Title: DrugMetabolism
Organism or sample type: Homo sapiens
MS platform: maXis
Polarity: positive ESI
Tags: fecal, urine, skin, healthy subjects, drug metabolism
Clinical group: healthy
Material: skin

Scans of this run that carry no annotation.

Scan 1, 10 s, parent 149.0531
very strong (50-100%): 149.057
strong (20-50%): 105.029
weak (0-5%): 89.934,102.968,112.954,132.000

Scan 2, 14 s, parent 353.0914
very strong (50-100%): 245.050,264.075,272.066
strong (20-50%): 85.025,145.050,183.052,203.048,273.082,281.073,305.074

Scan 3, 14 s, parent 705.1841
very strong (50-100%): 365.106
medium (5-20%): 203.052,362.097,366.109,705.183
weak (0-5%): 272.065,281.072,353.091,533.155,543.131

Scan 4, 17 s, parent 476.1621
very strong (50-100%): 134.042
medium (5-20%): 85.024,88.034,133.057,135.045,163.072,281.068
weak (0-5%): 139.053,282.105,353.084

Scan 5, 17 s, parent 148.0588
very strong (50-100%): 102.052,130.046,148.058
strong (20-50%): 84.038,103.055,130.094
medium (5-20%): 105.030,130.992,131.048,140.001

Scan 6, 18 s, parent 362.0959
very strong (50-100%): 203.051
strong (20-50%): 85.024,127.035,145.049,163.059,185.042,200.043,281.073
medium (5-20%): 261.024,272.067

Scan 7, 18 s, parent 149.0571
very strong (50-100%): 130.047,149.057
strong (20-50%): 84.040,102.051
medium (5-20%): 130.094,131.095
weak (0-5%): 85.027,104.051,105.026,110.006

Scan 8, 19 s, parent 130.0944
very strong (50-100%): 112.083,130.095
strong (20-50%): 84.039
medium (5-20%): 128.024
weak (0-5%): 84.079,85.034,88.069,101.013,102.048,105.015

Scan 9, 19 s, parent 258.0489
very strong (50-100%): 130.046
strong (20-50%): 129.051
medium (5-20%): 84.035,116.067,131.050,159.075,175.119,203.047,241.090,241.131

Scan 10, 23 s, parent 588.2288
very strong (50-100%): 182.080
strong (20-50%): 586.051
medium (5-20%): 132.099,136.074,165.053,183.086,209.082,429.135,430.146,558.008

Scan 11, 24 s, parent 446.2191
very strong (50-100%): 132.100
strong (20-50%): 86.093
medium (5-20%): 133.102,134.039,149.059
weak (0-5%): 105.027,152.054,184.019,283.022,337.100

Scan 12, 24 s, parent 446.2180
very strong (50-100%): 132.100
medium (5-20%): 86.092,97.025,133.102,149.053,176.992,233.144,237.064,261.123,373.860

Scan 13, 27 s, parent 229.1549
very strong (50-100%): 229.154
medium (5-20%): 132.098,134.037,141.957,142.082,146.964,149.058,163.935,184.058,204.966

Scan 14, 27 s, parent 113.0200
very strong (50-100%): 113.020
medium (5-20%): 90.945,95.010
weak (0-5%): 83.046,86.062,99.937,100.939

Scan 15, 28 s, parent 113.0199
very strong (50-100%): 113.019
medium (5-20%): 84.044,90.944
weak (0-5%): 85.058

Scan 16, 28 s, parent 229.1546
very strong (50-100%): 229.153
medium (5-20%): 149.054,167.052,181.949,184.058,211.092
weak (0-5%): 83.020,142.959,166.047,205.003

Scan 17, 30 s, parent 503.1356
very strong (50-100%): 341.084,503.136
medium (5-20%): 178.018,205.003,210.166,261.113,288.030,329.078,387.061,500.684

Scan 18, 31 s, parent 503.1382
very strong (50-100%): 503.132
strong (20-50%): 341.087
medium (5-20%): 177.015,299.052,325.089,340.197,342.095,344.851,351.020
weak (0-5%): 371.036

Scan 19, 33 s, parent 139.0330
very strong (50-100%): 139.035
medium (5-20%): 81.033,93.068,100.024,121.040,129.027,129.978

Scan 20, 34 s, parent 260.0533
very strong (50-100%): 145.048,191.022,260.057
strong (20-50%): 86.034,141.972,149.017,175.992,189.037,191.042,212.986

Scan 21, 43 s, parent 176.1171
very strong (50-100%): 176.117
medium (5-20%): 94.060,95.059,109.066,139.075,157.085,167.024
weak (0-5%): 97.062,129.053,139.058

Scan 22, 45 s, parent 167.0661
very strong (50-100%): 167.066
strong (20-50%): 84.957
medium (5-20%): 105.030,120.079,121.059,125.974
weak (0-5%): 123.044

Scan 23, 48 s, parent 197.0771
very strong (50-100%): 197.077
medium (5-20%): 89.056,111.044,123.077,133.049,152.059,160.055,167.064,174.972,183.915

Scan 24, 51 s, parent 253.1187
very strong (50-100%): 253.121
strong (20-50%): 235.105
medium (5-20%): 139.050,140.051,177.067,195.075,198.928,215.062,219.030,237.074

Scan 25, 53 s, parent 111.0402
very strong (50-100%): 111.041
strong (20-50%): 86.999
medium (5-20%): 90.944,97.999,99.010
weak (0-5%): 108.010

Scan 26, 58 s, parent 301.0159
very strong (50-100%): 221.058
strong (20-50%): 186.087,223.055,301.018
medium (5-20%): 185.091,222.064,224.057
weak (0-5%): 114.945,177.115,240.097

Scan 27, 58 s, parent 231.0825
very strong (50-100%): 172.027,231.084
strong (20-50%): 127.045,131.951,148.042,163.043,174.101,185.999,188.119,188.990

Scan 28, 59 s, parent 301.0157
very strong (50-100%): 221.058
strong (20-50%): 186.090,223.058,301.012
medium (5-20%): 185.081,204.031,222.060
weak (0-5%): 157.079,187.095,286.978

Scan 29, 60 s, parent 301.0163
very strong (50-100%): 221.059
strong (20-50%): 186.089,223.056
medium (5-20%): 157.084,185.084,204.030,222.068
weak (0-5%): 199.000,205.037,284.194

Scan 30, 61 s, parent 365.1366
very strong (50-100%): 365.139
medium (5-20%): 205.957,233.079,235.161,237.060,248.967,254.036,317.866,347.311,358.191

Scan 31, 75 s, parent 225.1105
very strong (50-100%): 225.110
medium (5-20%): 109.062,136.934,159.971,174.990,178.980,182.944,197.020,206.078,209.152

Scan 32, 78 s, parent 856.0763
very strong (50-100%): 235.056
strong (20-50%): 233.075,644.011
medium (5-20%): 234.078,236.063,237.078,600.836,645.010,665.964,764.018

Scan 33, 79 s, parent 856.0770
very strong (50-100%): 235.057
strong (20-50%): 233.079,644.007
medium (5-20%): 236.057
weak (0-5%): 510.869,584.476,641.985,645.001,764.795,780.466

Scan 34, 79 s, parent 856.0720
very strong (50-100%): 235.058
strong (20-50%): 644.008
medium (5-20%): 233.074,236.061,645.013
weak (0-5%): 232.047,237.061,513.999,720.617,825.192

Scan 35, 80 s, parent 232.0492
very strong (50-100%): 105.028
strong (20-50%): 119.961,143.036,143.950,153.093,159.069,162.986,178.997,188.982,215.028

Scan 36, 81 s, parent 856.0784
very strong (50-100%): 235.058
strong (20-50%): 233.079,644.006
medium (5-20%): 236.057
weak (0-5%): 233.872,582.963,645.006,659.015,725.399,757.884

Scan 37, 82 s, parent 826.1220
very strong (50-100%): 622.027
strong (20-50%): 205.096,623.022
medium (5-20%): 188.072,207.059,209.078,211.095,522.040,540.012,644.012

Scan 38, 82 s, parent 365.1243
very strong (50-100%): 193.045,193.095,263.990,296.076,301.813,316.955,317.068,334.973,335.213,363.174

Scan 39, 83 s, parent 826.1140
very strong (50-100%): 622.029
medium (5-20%): 188.068,205.098,507.495,540.001,558.028,623.040
weak (0-5%): 203.051,206.094,428.052

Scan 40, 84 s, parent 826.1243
very strong (50-100%): 622.028
strong (20-50%): 188.069,205.095
medium (5-20%): 623.027
weak (0-5%): 159.105,494.000,529.792,622.300,624.086,707.989

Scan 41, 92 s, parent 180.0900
very strong (50-100%): 171.084,180.089
medium (5-20%): 143.107,162.078
weak (0-5%): 125.095,135.060,142.060,168.090,170.221,172.073

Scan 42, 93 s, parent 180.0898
very strong (50-100%): 171.084,180.090
medium (5-20%): 162.082
weak (0-5%): 125.092,127.048,143.052,143.096,144.059,150.075,176.976

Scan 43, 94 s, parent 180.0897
very strong (50-100%): 171.085,180.089
medium (5-20%): 143.103,162.082
weak (0-5%): 83.049,107.079,125.096,144.057,151.067,159.032

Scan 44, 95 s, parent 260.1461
very strong (50-100%): 143.106,180.090
strong (20-50%): 132.099
medium (5-20%): 86.093,97.096,125.091,171.082,217.074,235.082,243.027

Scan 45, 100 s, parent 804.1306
very strong (50-100%): 183.098
medium (5-20%): 184.104,644.011
weak (0-5%): 180.069,185.122,443.971,545.151,566.953,588.873,644.949

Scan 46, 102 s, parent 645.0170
very strong (50-100%): 645.014
strong (20-50%): 149.059,317.039,385.180,423.972,455.350,467.030,485.143,520.826,554.814

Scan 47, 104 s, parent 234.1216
very strong (50-100%): 190.130
strong (20-50%): 191.135
medium (5-20%): 95.063,128.949,131.973,193.911,197.960,209.036,212.069,215.064

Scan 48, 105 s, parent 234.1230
very strong (50-100%): 190.136
strong (20-50%): 97.063,100.968,136.949,149.009,154.987,217.086
medium (5-20%): 125.090,229.115

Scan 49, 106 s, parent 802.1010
very strong (50-100%): 181.083,183.098
medium (5-20%): 182.083,476.400,644.009,645.009
weak (0-5%): 183.056,292.079,416.137,622.034

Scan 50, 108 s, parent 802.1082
very strong (50-100%): 181.084
strong (20-50%): 183.096
medium (5-20%): 182.089,644.011
weak (0-5%): 202.965,274.019,352.028,383.095,622.064,672.074

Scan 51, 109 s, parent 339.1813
very strong (50-100%): 181.082,337.105
medium (5-20%): 182.085
weak (0-5%): 105.032,145.047,165.005,180.071,183.096,184.097,193.161

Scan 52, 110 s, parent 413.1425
very strong (50-100%): 413.144
medium (5-20%): 181.084,213.113,225.055,253.101,255.125,258.073,274.990,319.121,323.031

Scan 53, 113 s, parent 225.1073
very strong (50-100%): 225.110
medium (5-20%): 145.051,149.059,167.080,178.076,184.968,201.925,202.975,207.065,217.036

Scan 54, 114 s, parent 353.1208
very strong (50-100%): 353.120
strong (20-50%): 183.096
medium (5-20%): 168.987,195.062,225.105,242.862,243.027,259.086,286.179,297.040

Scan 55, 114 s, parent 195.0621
very strong (50-100%): 195.059
medium (5-20%): 85.070,119.922,142.946,149.049,151.118,160.016,171.964,179.031,189.965

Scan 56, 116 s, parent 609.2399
very strong (50-100%): 175.117
strong (20-50%): 607.164
medium (5-20%): 176.121,300.952,337.103,365.142,366.138,416.082,431.059
weak (0-5%): 123.042

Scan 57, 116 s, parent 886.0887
very strong (50-100%): 265.069
strong (20-50%): 644.006
medium (5-20%): 86.039,261.113,266.071,266.989,429.105,541.417,612.986,645.025

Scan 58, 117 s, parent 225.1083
very strong (50-100%): 225.108
medium (5-20%): 127.073,135.077,158.969,180.063,193.055,201.146,207.070,209.159,215.058

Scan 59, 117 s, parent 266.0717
very strong (50-100%): 161.971,179.035,180.005,193.155,202.992,205.994,221.084,243.033,256.102,266.070

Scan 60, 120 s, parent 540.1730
very strong (50-100%): 303.087,337.104
strong (20-50%): 304.091,333.097,435.129
medium (5-20%): 163.033,225.110,305.101,338.108,436.139
